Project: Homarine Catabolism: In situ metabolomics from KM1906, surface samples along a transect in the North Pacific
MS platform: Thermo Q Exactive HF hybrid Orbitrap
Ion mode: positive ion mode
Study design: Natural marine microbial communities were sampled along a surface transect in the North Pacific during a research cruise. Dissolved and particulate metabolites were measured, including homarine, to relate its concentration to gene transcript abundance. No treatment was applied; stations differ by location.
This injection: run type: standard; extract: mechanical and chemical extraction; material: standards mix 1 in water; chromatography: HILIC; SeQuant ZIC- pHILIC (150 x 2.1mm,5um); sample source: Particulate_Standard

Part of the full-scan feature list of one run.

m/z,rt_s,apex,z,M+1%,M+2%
121.966,609,3.0e4,-,-,-
240.918,609,2.6e4,-,-,-
143.032,609,2.4e4,-,-,-
227.201,609,2.3e4,-,-,-
60.058,609,6.7e4,-,-,-
147.080,609,2.7e4,-,-,-
425.267,609,2.4e4,-,-,-
174.113,609,2.3e4,-,-,-
304.900,609,2.3e4,-,-,-
241.059,609,2.2e4,-,-,-
115.964,609,2.1e4,-,-,-
158.118,609,2.1e4,-,-,-
127.058,609,2.0e4,-,-,-
366.032,609,2.0e4,-,-,-
381.880,609,1.9e4,-,-,-
72.045,610,6.7e4,-,-,-
187.144,610,4.4e4,-,-,-
402.885,610,2.6e4,-,-,-
193.159,610,2.0e4,-,-,-
430.067,611,4.9e4,-,-,-
85.029,611,4.1e4,-,-,-
212.033,611,3.2e4,-,-,-
204.073,611,3.0e4,-,-,-
227.292,611,2.9e4,-,-,-
147.984,611,2.3e4,-,-,-
422.869,611,2.0e4,-,-,-
313.176,611,2.0e4,-,-,-
290.064,612,3.0e4,-,-,-
67.042,612,3.0e4,-,-,-
280.046,612,2.9e4,-,-,-
168.946,612,2.6e4,-,-,-
208.170,612,2.1e4,-,-,-
218.936,613,6.4e4,-,-,-
322.910,613,5.0e4,-,-,-
186.095,613,4.5e4,-,-,-
144.928,613,3.6e4,-,-,-
300.885,613,3.5e4,-,-,-
294.206,613,2.6e4,-,-,-
172.153,613,2.5e4,-,-,-
169.086,613,2.4e4,-,-,-
251.985,613,2.3e4,-,-,-
245.194,613,2.1e4,-,-,-
210.930,613,1.9e4,-,-,-
140.959,614,3.6e4,-,-,-
107.086,614,3.2e4,-,-,-
452.050,614,3.0e4,-,-,-
127.039,614,2.8e4,-,-,-
258.116,614,2.3e4,-,-,-
304.248,614,2.2e4,-,-,-
68.050,614,2.0e4,-,-,-
182.091,615,5.7e4,-,-,-
384.020,615,3.0e4,-,-,-
191.164,615,2.3e4,-,-,-
157.086,615,2.2e4,-,-,-
60.058,616,9.0e4,-,-,-
296.071,616,9.0e4,-,-,-
242.223,616,2.1e4,-,-,-
234.918,617,2.9e4,-,-,-
111.117,617,2.4e4,-,-,-
227.089,618,2.6e4,-,-,-
143.107,618,2.5e4,-,-,-
214.180,618,2.2e4,-,-,-
99.045,618,2.2e4,-,-,-
240.053,618,2.2e4,-,-,-
142.996,619,2.3e4,-,-,-
130.967,619,2.2e4,-,-,-
185.154,619,2.1e4,-,-,-
134.081,619,1.9e4,-,-,-
211.097,620,2.9e4,-,-,-
266.173,620,2.4e4,-,-,-
239.149,620,2.1e4,-,-,-
420.332,620,2.0e4,-,-,-
196.975,620,1.9e4,-,-,-
125.096,620,2.7e4,-,-,-
89.080,620,2.3e4,-,-,-
447.347,620,2.3e4,-,-,-
158.986,620,2.2e4,-,-,-
144.077,621,2.4e4,-,-,-
270.148,622,3.4e4,-,-,-
140.986,623,2.2e4,-,-,-
304.900,623,2.0e4,-,-,-
231.159,623,2.0e4,-,-,-
280.163,623,1.9e4,-,-,-
324.077,624,6.9e4,-,-,-
123.055,624,6.5e4,-,-,-
107.061,624,6.3e4,-,-,-
216.095,624,5.5e4,-,-,-
108.045,624,5.4e4,-,-,-
86.097,624,5.3e4,-,-,-
105.045,624,5.1e4,-,-,-
160.023,624,4.5e4,-,-,-
330.085,624,4.1e4,-,-,-
61.049,624,3.7e4,-,-,-
144.081,624,3.1e4,-,-,-
680.480,624,3.0e4,-,-,-
536.166,624,3.0e4,-,-,-
378.062,624,2.9e4,-,-,-
115.087,624,2.7e4,-,-,-
272.143,624,2.5e4,-,-,-
128.071,624,2.1e4,-,-,-
169.002,624,2.1e4,-,-,-
222.086,625,1.0e5,-,-,-
85.051,625,9.6e4,-,-,-
98.072,625,9.6e4,-,-,-
97.040,625,8.4e4,-,-,-
298.059,625,7.9e4,-,-,-
84.056,625,5.3e4,-,-,-
97.051,625,3.6e4,-,-,-
111.067,625,3.6e4,-,-,-
355.368,625,3.1e4,-,-,-
138.066,625,2.8e4,-,-,-
174.994,625,2.6e4,-,-,-
125.082,625,2.4e4,-,-,-
183.102,625,2.3e4,-,-,-
243.207,625,2.1e4,-,-,-
215.103,626,4.9e4,-,-,-
70.041,626,2.8e4,-,-,-
180.982,626,2.8e4,-,-,-
106.052,626,2.7e4,-,-,-
208.170,626,2.6e4,-,-,-
239.128,626,2.6e4,-,-,-
109.076,626,2.4e4,-,-,-
182.048,626,2.3e4,-,-,-
110.060,626,2.3e4,-,-,-
223.977,627,7.2e4,-,-,-
575.155,627,5.0e4,-,-,-
453.152,627,4.9e4,-,-,-
226.090,627,3.0e4,-,-,-
181.122,627,3.0e4,-,-,-
199.054,627,2.8e4,-,-,-
123.117,627,2.7e4,-,-,-
148.060,627,1.9e4,-,-,-
141.139,627,1.9e4,-,-,-
221.079,628,4.5e4,-,-,-
203.139,628,3.3e4,-,-,-
366.373,628,2.6e4,-,-,-
255.116,628,2.3e4,-,-,-
243.061,628,2.3e4,-,-,-
81.071,628,1.9e4,-,-,-
461.138,629,4.9e4,-,-,-
358.201,629,3.8e4,-,-,-
505.102,629,3.2e4,-,-,-
356.280,629,2.5e4,-,-,-
453.369,629,2.1e4,-,-,-
289.249,629,2.0e4,-,-,-
368.112,630,1.0e5,-,-,-
553.173,630,7.2e4,1,37,-
108.081,630,2.8e4,-,-,-
142.996,630,2.5e4,-,-,-
176.103,630,1.9e4,-,-,-
623.226,631,4.7e4,-,-,-
151.097,631,3.7e4,-,-,-
357.084,631,2.9e4,-,-,-
125.096,631,2.9e4,-,-,-
265.049,631,2.6e4,-,-,-
111.117,631,2.5e4,-,-,-
115.076,631,2.1e4,-,-,-
320.041,631,4.6e4,-,-,-
227.103,631,4.1e4,-,-,-
199.181,631,4.0e4,-,-,-
412.076,631,3.0e4,-,-,-
597.137,631,2.3e4,-,-,-
174.113,631,2.3e4,-,-,-
101.080,631,2.2e4,-,-,-
202.144,631,2.1e4,-,-,-
579.262,632,3.8e4,-,-,-
296.143,632,3.7e4,-,-,-
531.191,632,3.3e4,-,-,-
265.112,632,3.1e4,-,-,-
431.170,632,2.9e4,-,-,-
209.154,632,2.7e4,-,-,-
71.050,632,2.0e4,-,-,-
645.208,633,3.6e4,-,-,-
184.061,633,3.3e4,-,-,-
108.056,633,2.4e4,-,-,-
273.108,633,2.2e4,-,-,-
92.071,633,2.1e4,-,-,-
161.092,634,7.6e4,-,-,-
601.244,634,7.3e4,-,-,-
91.042,634,4.4e4,-,-,-
77.039,634,4.2e4,-,-,-
126.066,634,3.5e4,-,-,-
123.965,634,2.7e4,-,-,-
140.107,634,2.7e4,-,-,-
215.164,634,2.3e4,-,-,-
164.067,634,2.3e4,-,-,-
87.064,635,5.9e4,-,-,-
178.123,635,3.6e4,-,-,-
167.107,635,3.2e4,-,-,-
326.020,635,2.5e4,-,-,-
425.267,635,2.0e4,-,-,-
390.094,636,8.1e4,-,-,-
131.082,636,4.3e4,-,-,-
153.077,636,3.4e4,-,-,-
138.066,636,2.8e4,-,-,-
168.032,636,2.5e4,-,-,-
251.991,637,6.8e4,-,-,-
245.095,637,6.6e4,-,-,-
411.989,637,5.2e4,-,-,-
147.121,637,4.4e4,-,-,-
